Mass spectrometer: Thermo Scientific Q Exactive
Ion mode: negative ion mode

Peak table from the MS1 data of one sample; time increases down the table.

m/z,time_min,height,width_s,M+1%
119.947,9.10,5.2e5,6,-
164.003,9.11,1.0e6,4,-
130.133,9.11,9.5e5,2,-
217.999,9.11,2.3e5,7,-
302.106,9.11,5.4e5,22,14
115.040,9.11,4.6e5,14,-
144.045,9.11,1.9e5,40,-
284.096,9.11,1.5e5,20,-
74.024,9.12,1.6e5,3,-
218.207,9.13,2.3e5,10,-
72.009,9.13,1.3e5,11,-
105.989,9.14,6.1e5,4,-
92.928,9.14,3.5e5,2,-
218.003,9.14,1.4e5,5,-
249.049,9.14,1.2e5,20,-
123.902,9.15,2.3e5,40,-
83.025,9.15,3.8e5,3,-
74.024,9.15,2.0e5,3,-
88.040,9.16,2.2e5,3,-
105.989,9.16,6.9e5,7,-
119.947,9.16,4.9e5,13,-
92.928,9.18,3.5e5,4,-
317.148,9.20,2.6e5,21,-
209.949,9.21,5.0e5,15,-
83.025,9.21,4.7e5,7,-
152.996,9.21,2.1e5,9,-
137.035,9.22,2.6e5,8,-
271.047,9.22,2.0e5,11,-
93.046,9.22,1.3e5,7,-
167.013,9.23,2.8e5,7,-
260.023,9.23,1.7e5,8,-
95.025,9.23,1.3e5,95,-
146.024,9.23,1.2e5,87,-
215.103,9.24,2.7e5,8,8
150.056,9.25,1.6e5,27,-
232.068,9.26,1.3e5,27,-
85.999,9.28,5.8e5,19,-
138.019,9.28,4.3e5,23,-
124.984,9.28,2.6e5,26,-
94.925,9.28,2.0e5,9,-
180.981,9.28,1.4e5,9,-
208.934,9.29,5.5e5,27,-
74.024,9.29,4.4e5,13,-
250.981,9.29,2.1e5,16,-
71.013,9.29,1.5e5,32,-
235.953,9.30,4.6e5,26,-
87.009,9.30,2.5e5,11,-
215.014,9.30,1.7e5,13,-
165.022,9.30,1.4e5,14,-
407.039,9.30,1.3e5,7,-
217.003,9.31,3.8e5,33,-
200.023,9.31,2.8e5,25,-
105.989,9.31,6.6e5,8,-
224.165,9.31,4.6e5,20,-
103.040,9.31,3.7e5,10,-
160.842,9.31,3.6e5,13,-
278.000,9.32,3.2e5,13,-
132.867,9.32,1.2e5,26,-
162.839,9.32,3.4e5,14,-
322.114,9.32,1.5e5,12,-
618.175,9.32,1.3e5,12,-
190.042,9.32,1.2e5,9,-
138.019,9.33,4.2e5,57,-
175.001,9.33,2.0e5,25,-
286.088,9.33,2.4e5,11,-
202.025,9.33,2.2e5,27,-
196.994,9.33,2.1e5,19,-
584.204,9.33,1.9e5,13,-
103.003,9.33,1.5e5,34,-
139.984,9.33,1.4e5,14,-
172.957,9.34,3.6e5,26,-
203.023,9.34,3.1e5,27,-
215.065,9.34,2.9e5,9,-
338.164,9.34,1.3e5,9,-
154.947,9.34,1.7e5,25,-
87.020,9.34,1.5e5,15,-
300.168,9.34,1.3e5,10,-
173.004,9.35,4.6e5,28,-
168.066,9.35,3.6e5,21,-
272.099,9.36,3.3e5,16,-
164.836,9.36,1.3e5,12,-
134.047,9.36,5.5e5,67,-
87.009,9.36,2.6e5,8,-
336.148,9.36,2.2e5,9,-
343.172,9.36,1.4e5,7,-
83.025,9.37,5.0e5,15,-
100.004,9.37,1.5e5,96,-
190.036,9.37,2.0e5,14,-
143.071,9.38,1.5e5,111,-
102.019,9.38,2.1e5,8,-
321.130,9.38,1.4e5,11,-
147.045,9.39,8.9e5,3,-
395.002,9.39,1.4e5,11,-
111.009,9.39,1.2e5,25,-
191.019,9.40,2.2e5,36,-
173.009,9.40,1.9e5,22,-
313.086,9.40,1.8e5,7,-
344.098,9.40,5.3e5,7,-
199.055,9.40,2.8e5,9,-
74.024,9.40,2.6e5,5,-
88.004,9.41,2.9e5,12,-
145.025,9.41,2.0e5,7,-
294.094,9.41,1.7e5,7,-
177.040,9.41,1.7e5,8,-
114.019,9.41,1.2e5,12,-
261.028,9.41,5.4e5,7,-
115.040,9.41,5.2e5,21,-
173.082,9.41,4.8e5,8,10
126.019,9.41,4.4e5,5,-
232.101,9.41,2.5e5,7,-
206.030,9.41,1.3e5,7,-
254.015,9.42,4.9e5,53,-
158.020,9.42,4.0e5,7,-
139.051,9.42,3.3e5,7,-
196.072,9.42,3.1e5,7,-
142.998,9.42,2.4e5,37,-
342.083,9.42,2.2e5,7,-
286.141,9.42,1.7e5,6,-
196.061,9.43,8.2e5,10,11
175.024,9.43,7.4e5,7,7
173.093,9.43,4.2e5,7,-
98.025,9.43,3.1e5,23,-
317.048,9.43,2.9e5,7,-
259.120,9.43,1.7e5,6,-
319.094,9.43,1.4e5,6,-
147.045,9.43,7.1e5,1,-
106.041,9.43,2.7e5,2,-
99.045,9.43,2.4e5,6,-
217.083,9.43,1.6e5,6,-
145.050,9.43,1.5e5,7,-
82.030,9.43,1.3e5,7,-
475.189,9.43,1.3e5,5,-
497.171,9.43,1.3e5,7,-
145.061,9.43,1.3e5,6,-
197.082,9.43,1.2e5,6,-
454.197,9.43,1.2e5,5,-
239.087,9.44,7.8e5,7,11
675.095,9.44,7.2e5,4,25
306.040,9.44,3.6e5,7,26
279.094,9.44,3.5e5,7,-
339.048,9.44,3.3e5,7,-
221.066,9.44,2.7e5,7,-
575.142,9.44,2.6e5,5,-
698.122,9.44,2.0e5,5,-
171.066,9.44,1.8e5,8,-
259.073,9.44,1.5e5,7,-
239.095,9.44,1.4e5,6,-
527.133,9.44,1.4e5,6,-
112.985,9.44,1.4e5,88,-
333.043,9.44,1.3e5,6,-
201.113,9.44,1.3e5,6,-
126.019,9.44,4.2e5,5,-
350.109,9.44,3.6e5,7,22
165.019,9.44,3.5e5,7,-
105.019,9.44,2.2e5,9,-
309.109,9.44,1.6e5,6,-
135.030,9.45,2.7e5,40,-
217.102,9.45,1.8e5,7,-
227.067,9.46,1.2e5,8,-
306.048,9.46,2.5e5,8,-
250.068,9.46,2.5e5,7,-
112.040,9.46,1.9e5,10,-
158.939,9.46,1.8e5,8,-
436.969,9.47,3.3e5,5,-
236.972,9.47,1.5e5,7,-
197.808,9.47,1.3e5,6,-
187.097,9.48,2.6e5,7,-
181.029,9.48,1.9e5,7,-
73.029,9.48,5.8e5,5,-
87.009,9.49,2.4e5,25,-
322.069,9.49,3.3e5,10,-
106.041,9.49,2.5e5,2,-
295.050,9.49,2.5e5,10,-
99.926,9.49,2.0e5,13,-
96.960,9.49,1.4e5,22,-
71.013,9.49,1.2e5,5,-
73.029,9.50,6.3e5,2,-
242.078,9.50,5.2e5,25,14
199.170,9.50,2.5e5,201,-
137.892,9.50,1.9e5,10,-
86.025,9.50,1.5e5,104,-
132.900,9.50,3.0e5,9,-
131.139,9.50,2.5e5,3,-
135.894,9.51,6.6e5,12,-
85.999,9.51,5.6e5,8,-
267.090,9.51,1.5e5,57,-
113.060,9.51,1.5e5,32,-
194.906,9.53,2.3e5,9,-
74.024,9.53,1.2e5,2,-
153.868,9.53,2.6e5,21,-
124.984,9.53,1.8e5,9,-
117.928,9.53,1.7e5,11,-
89.024,9.54,9.4e5,7,-
357.109,9.54,3.3e5,11,-
132.094,9.54,6.6e5,36,-
73.029,9.55,5.8e5,2,-
373.172,9.55,1.3e5,10,-
92.928,9.55,4.8e5,4,-
95.980,9.55,1.3e5,13,-
278.055,9.55,1.2e5,6,-
173.056,9.57,4.3e5,11,-
213.093,9.57,2.2e5,21,-
299.138,9.58,1.4e5,12,-
92.928,9.58,5.5e5,5,-
175.001,9.58,2.3e5,37,-
73.029,9.59,6.0e5,5,-
294.179,9.59,2.7e5,67,-
261.182,9.60,8.8e5,15,15
87.045,9.60,3.8e5,6,-
228.064,9.60,1.8e5,24,-
188.046,9.61,6.3e5,16,-
343.054,9.61,6.1e5,15,-
268.122,9.61,5.4e5,22,-
190.043,9.61,2.3e5,12,-
74.024,9.61,1.7e5,8,-
329.152,9.61,1.6e5,33,-
120.016,9.61,1.5e5,51,-
170.079,9.61,1.9e5,27,-
155.865,9.61,1.5e5,21,-
227.201,9.61,1.2e5,75,-
76.970,9.62,2.3e5,15,-
156.001,9.62,1.4e5,97,-
85.999,9.63,4.3e5,3,-
157.087,9.63,1.4e5,244,-
221.990,9.64,7.3e5,16,10
101.061,9.64,4.2e5,38,-
129.092,9.64,2.0e5,109,-
121.014,9.64,1.3e5,49,-
173.004,9.65,6.5e5,29,-
94.925,9.65,4.1e5,10,-
250.111,9.65,2.5e5,21,-
130.138,9.65,1.7e5,4,-
89.024,9.65,8.4e5,131,-
157.123,9.65,5.4e5,314,-
131.139,9.65,2.9e5,2,-
265.075,9.65,2.4e5,74,-
166.064,9.65,1.7e5,16,-
85.999,9.66,4.2e5,1,-
210.931,9.66,1.4e5,16,-
73.029,9.66,6.1e5,6,-
76.970,9.66,1.9e5,2,-
182.930,9.67,4.8e5,24,-
143.107,9.67,4.5e5,173,-
131.043,9.67,2.7e5,4,-
208.934,9.67,3.3e5,21,-
103.040,9.69,1.7e5,14,-
160.842,9.69,1.5e5,8,-
96.970,9.70,2.7e5,22,-
94.925,9.71,4.1e5,2,-
184.927,9.71,2.2e5,24,-
205.050,9.72,1.4e5,23,-
74.024,9.73,1.3e5,7,-
283.264,9.74,5.2e5,210,-
255.233,9.74,8.0e5,210,-
115.040,9.74,4.6e5,8,-
76.970,9.75,1.9e5,13,-
187.097,9.75,2.1e5,7,-
119.947,9.76,4.9e5,3,-
235.072,9.76,1.5e5,19,-
282.084,9.79,4.1e5,37,-
121.944,9.79,1.9e5,26,-
116.928,9.80,4.1e5,5,-
350.109,9.80,2.5e5,15,-
106.041,9.80,2.0e5,2,-
131.042,9.80,1.9e5,3,-
132.900,9.81,1.2e5,14,-
101.061,9.82,4.3e5,4,-
87.045,9.82,3.7e5,15,-
92.928,9.82,6.4e5,17,-
119.947,9.83,5.8e5,5,-
164.058,9.84,1.5e5,21,-
206.002,9.84,1.2e5,18,-
124.984,9.86,1.8e5,25,-
210.949,9.87,2.9e5,26,18
116.928,9.87,2.7e5,11,-
83.025,9.90,3.6e5,6,-
96.970,9.90,1.9e5,19,-
76.970,9.90,1.6e5,4,-
131.043,9.92,1.3e5,2,-
101.061,9.92,4.1e5,4,-
211.946,9.93,3.6e5,22,-
74.024,9.93,1.3e5,7,-
83.025,9.96,3.8e5,5,-
181.966,9.96,4.8e5,8,-
105.989,9.96,3.9e5,2,-
183.963,9.96,1.8e5,7,-
76.970,9.98,1.8e5,27,-
106.041,9.98,1.3e5,3,-
123.962,9.99,2.4e5,1,-
328.962,10.00,1.6e5,6,-
79.957,10.00,7.5e5,3,-
418.000,10.00,2.1e5,9,-
235.953,10.00,1.9e5,37,-
123.964,10.01,3.5e5,2,-
101.061,10.01,4.1e5,4,-
124.052,10.01,3.5e5,2,-
356.171,10.02,1.6e5,68,-
273.000,10.02,1.5e5,20,-
286.978,10.03,1.4e5,28,-
115.076,10.03,4.0e5,156,-
83.025,10.04,3.7e5,6,-
87.045,10.05,3.7e5,12,-
131.042,10.05,1.9e5,7,-
101.061,10.05,4.2e5,5,-
499.051,10.05,2.5e5,10,15
105.989,10.07,4.4e5,7,-
521.032,10.07,2.2e5,11,-
124.052,10.08,6.8e5,1,-
131.044,10.08,1.2e5,2,-
115.040,10.08,4.3e5,8,-
129.092,10.09,2.0e5,201,-
124.051,10.09,6.5e5,3,-
74.024,10.10,1.3e5,6,-
105.989,10.11,4.8e5,3,-
106.981,10.11,1.5e5,32,-
106.041,10.11,1.3e5,2,-
83.025,10.12,3.9e5,8,-
125.007,10.12,4.7e5,8,-
251.017,10.12,1.5e5,17,-
101.061,10.13,4.0e5,3,-
87.009,10.13,2.2e5,18,-
128.072,10.14,2.5e5,54,-
105.989,10.14,5.1e5,2,-
123.962,10.16,7.1e5,2,-
277.084,10.16,2.2e5,16,-
129.056,10.16,3.7e5,83,-
187.003,10.16,2.2e5,42,-
150.023,10.16,1.3e5,17,-
105.989,10.17,5.3e5,3,-
125.007,10.17,4.5e5,23,-
125.004,10.17,2.3e5,19,-
171.139,10.19,3.1e5,323,-
87.045,10.21,3.5e5,12,-
247.166,10.21,3.3e5,14,-
73.029,10.22,5.9e5,99,-
283.078,10.22,2.3e5,33,-
256.059,10.22,1.3e5,44,-
123.964,10.24,6.0e5,3,-
101.061,10.24,4.1e5,3,-
123.962,10.28,5.3e5,2,-
101.061,10.29,3.8e5,2,-
124.052,10.31,5.6e5,3,-
112.985,10.33,1.3e5,107,-
101.061,10.35,4.0e5,146,-
87.045,10.38,3.4e5,6,-
129.056,10.38,3.1e5,4,-
124.051,10.39,5.0e5,3,-
230.046,10.39,1.6e5,40,-
130.040,10.41,7.3e5,3,-
149.047,10.42,5.1e5,65,-
87.045,10.42,3.2e5,67,-
124.051,10.44,4.4e5,2,-
150.039,10.44,4.2e5,66,-
123.964,10.45,4.1e5,3,-
130.136,10.47,4.0e5,2,-
179.988,10.48,1.3e5,2,-
124.984,10.50,1.6e5,10,-
140.035,10.51,4.3e5,22,-
184.025,10.51,2.3e5,18,-
96.045,10.51,2.1e5,19,-
180.145,10.51,1.3e5,5,-
123.963,10.51,4.5e5,7,-
87.020,10.56,1.7e5,34,-
124.051,10.56,4.0e5,3,-
180.143,10.56,1.5e5,7,-
130.040,10.60,3.1e5,6,-
179.991,10.60,1.3e5,6,-
124.052,10.63,3.5e5,3,-
130.039,10.64,2.3e5,5,-
123.963,10.66,3.7e5,9,-
123.964,10.67,3.2e5,3,-
124.053,10.67,2.3e5,2,-
130.135,10.68,1.9e5,2,-
180.145,10.68,1.3e5,2,-
124.051,10.71,3.3e5,4,-
180.143,10.71,1.5e5,3,10
123.963,10.74,3.0e5,3,-
124.051,10.78,3.1e5,7,-
130.134,10.78,1.7e5,7,-
177.096,10.78,2.1e5,43,12
180.144,10.79,1.5e5,7,-
241.086,10.80,1.8e5,45,-
152.048,10.80,1.9e5,42,-
297.145,10.81,1.9e5,27,-
102.056,10.81,1.7e5,46,-
123.963,10.85,2.6e5,3,-
116.031,10.85,2.0e5,3,-
116.111,10.87,1.9e5,2,-
124.052,10.90,2.4e5,2,-
130.134,10.90,1.2e5,7,-
537.664,10.95,1.7e5,15,-
116.031,10.97,3.0e5,5,-
180.143,11.02,2.0e5,5,-
116.111,11.03,3.7e5,7,-
179.988,11.04,2.2e5,3,-
238.025,11.05,1.5e5,40,-
163.040,11.06,2.6e5,41,-
124.052,11.06,1.9e5,4,-
124.051,11.07,2.0e5,6,-
265.044,11.08,1.6e5,26,-
